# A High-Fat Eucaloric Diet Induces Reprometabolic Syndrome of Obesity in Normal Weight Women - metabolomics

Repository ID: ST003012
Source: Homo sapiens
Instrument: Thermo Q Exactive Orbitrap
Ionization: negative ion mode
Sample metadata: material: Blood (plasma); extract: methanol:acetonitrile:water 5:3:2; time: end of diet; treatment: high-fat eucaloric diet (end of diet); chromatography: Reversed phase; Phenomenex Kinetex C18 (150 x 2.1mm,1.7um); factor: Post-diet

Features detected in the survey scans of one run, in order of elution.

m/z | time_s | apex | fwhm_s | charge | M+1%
225.060 | 104 | 2.7e5 | 2 | - | -
225.070 | 104 | 2.2e5 | 2 | - | -
200.924 | 104 | 1.4e5 | 7 | - | -
178.066 | 104 | 1.4e5 | 1 | - | -
150.946 | 104 | 9.0e4 | 7 | - | -
169.086 | 104 | 8.6e4 | 2 | - | -
116.958 | 104 | 8.0e4 | 6 | - | -
169.061 | 104 | 7.2e4 | 12 | - | -
138.030 | 104 | 7.1e4 | 7 | - | -
96.959 | 104 | 6.0e4 | 2 | - | -
141.029 | 104 | 5.2e4 | 11 | - | -
94.028 | 104 | 5.1e4 | 10 | - | -
73.039 | 104 | 4.8e4 | 18 | - | -
135.030 | 104 | 3.8e4 | 5 | - | -
168.041 | 104 | 3.5e4 | 7 | - | -
215.129 | 104 | 2.8e4 | 3 | - | -
153.066 | 104 | 2.7e4 | 4 | - | -
179.941 | 104 | 2.2e4 | 2 | - | -
165.041 | 104 | 2.2e4 | 4 | - | -
194.057 | 104 | 2.1e4 | 5 | - | -
221.082 | 104 | 4.0e5 | 1 | - | -
107.024 | 104 | 2.6e5 | 8 | - | -
287.044 | 104 | 2.1e5 | 2 | - | -
245.067 | 104 | 1.8e5 | 1 | - | -
241.039 | 104 | 1.7e5 | 2 | - | -
262.621 | 104 | 1.6e5 | 2 | - | -
121.040 | 104 | 1.5e5 | 7 | - | -
101.034 | 104 | 1.2e5 | 18 | - | -
127.112 | 104 | 9.7e4 | 1 | - | -
309.026 | 104 | 8.9e4 | 2 | - | -
93.008 | 104 | 8.1e4 | 7 | - | -
301.060 | 104 | 7.7e4 | 1 | - | -
126.030 | 104 | 6.6e4 | 7 | - | -
116.049 | 104 | 5.7e4 | 1 | - | -
270.936 | 104 | 5.3e4 | 7 | - | -
221.958 | 104 | 4.7e4 | 7 | - | -
112.050 | 104 | 4.5e4 | 9 | - | -
164.071 | 104 | 4.3e4 | 2 | - | -
79.029 | 104 | 3.7e4 | 6 | - | -
124.039 | 104 | 3.6e4 | 7 | - | -
69.016 | 104 | 2.7e4 | 10 | - | -
94.003 | 104 | 2.4e4 | 7 | - | -
167.045 | 104 | 2.4e4 | 2 | - | -
271.071 | 105 | 4.1e5 | 2 | - | -
136.051 | 105 | 3.9e5 | 10 | - | -
539.251 | 105 | 2.2e5 | 2 | - | -
243.160 | 105 | 2.1e5 | 2 | - | -
299.071 | 105 | 1.6e5 | 2 | - | -
140.046 | 105 | 1.5e5 | 7 | - | -
541.267 | 105 | 1.5e5 | 2 | - | -
227.129 | 105 | 1.0e5 | 3 | - | -
185.074 | 105 | 9.2e4 | 2 | - | -
234.976 | 105 | 8.7e4 | 8 | - | -
119.024 | 105 | 8.6e4 | 7 | - | -
166.061 | 105 | 8.1e4 | 7 | - | -
293.053 | 105 | 7.8e4 | 2 | - | -
315.182 | 105 | 7.2e4 | 2 | - | -
150.030 | 105 | 6.6e4 | 6 | - | -
179.057 | 105 | 6.5e4 | 6 | - | -
155.045 | 105 | 6.4e4 | 8 | - | -
166.936 | 105 | 4.8e4 | 6 | - | -
137.046 | 105 | 4.7e4 | 6 | - | -
84.019 | 105 | 4.2e4 | 6 | - | -
149.035 | 105 | 3.3e4 | 4 | - | -
153.030 | 105 | 3.1e4 | 4 | - | -
114.038 | 105 | 2.8e4 | 10 | - | -
123.038 | 105 | 2.7e4 | 2 | - | -
193.099 | 105 | 4.1e5 | 2 | - | -
385.170 | 105 | 2.8e5 | 2 | - | -
311.666 | 105 | 2.1e5 | 2 | - | -
228.160 | 105 | 1.9e5 | 2 | - | -
112.039 | 105 | 8.6e4 | 17 | - | -
247.137 | 105 | 8.1e4 | 2 | - | -
146.035 | 105 | 6.6e4 | 6 | - | -
151.050 | 105 | 6.5e4 | 8 | - | -
157.061 | 105 | 6.4e4 | 11 | - | -
135.019 | 105 | 5.6e4 | 6 | - | -
120.019 | 105 | 4.6e4 | 9 | - | -
205.073 | 105 | 4.0e4 | 7 | - | -
191.057 | 105 | 3.5e4 | 6 | - | -
117.066 | 105 | 3.4e4 | 6 | - | -
176.046 | 105 | 3.4e4 | 2 | - | -
211.060 | 105 | 2.7e4 | 4 | - | -
66.008 | 105 | 2.6e4 | 7 | - | -
141.091 | 105 | 4.0e5 | 3 | 1 | 9
279.615 | 105 | 3.2e5 | 2 | - | -
241.145 | 105 | 1.8e5 | 3 | - | -
141.127 | 105 | 1.4e5 | 2 | - | -
288.620 | 105 | 1.4e5 | 2 | - | -
179.071 | 105 | 1.1e5 | 2 | - | -
210.914 | 105 | 1.1e5 | 7 | - | -
98.035 | 105 | 9.8e4 | 8 | - | -
235.117 | 105 | 9.6e4 | 2 | - | -
471.243 | 105 | 7.3e4 | 2 | - | -
201.113 | 105 | 7.3e4 | 3 | - | -
220.960 | 105 | 5.5e4 | 7 | - | -
181.086 | 105 | 5.4e4 | 5 | - | -
183.102 | 105 | 5.1e4 | 5 | - | -
239.129 | 105 | 5.0e4 | 3 | - | -
151.062 | 105 | 4.5e4 | 6 | - | -
